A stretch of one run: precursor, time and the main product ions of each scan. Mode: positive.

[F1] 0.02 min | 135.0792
93.0453/100.0
94.0531/84.1
135.0792/61.8
84.0325/12.9
83.0248/3.4
73.0292/2.4
75.0447/2.2

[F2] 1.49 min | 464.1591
131.0494/100.0
163.0755/53.2
103.0548/12.0

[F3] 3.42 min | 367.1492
367.1480/100.0
331.1720/3.2
343.8773/3.0
90.9770/2.5

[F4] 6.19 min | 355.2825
355.2821/100.0
308.9012/23.4
331.9176/15.7
218.8696/6.3
58.0847/4.3

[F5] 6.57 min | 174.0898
174.0900/100.0
92.0373/71.4
133.0631/48.0
132.0808/41.7
65.0267/9.9

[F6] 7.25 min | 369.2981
369.2988/100.0
64.0534/4.4

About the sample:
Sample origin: Solanum tuberosum
Mass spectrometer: Orbitrap
Material: tuber skin (periderm)
Extract: methanol with 1% acetic acid
Accession: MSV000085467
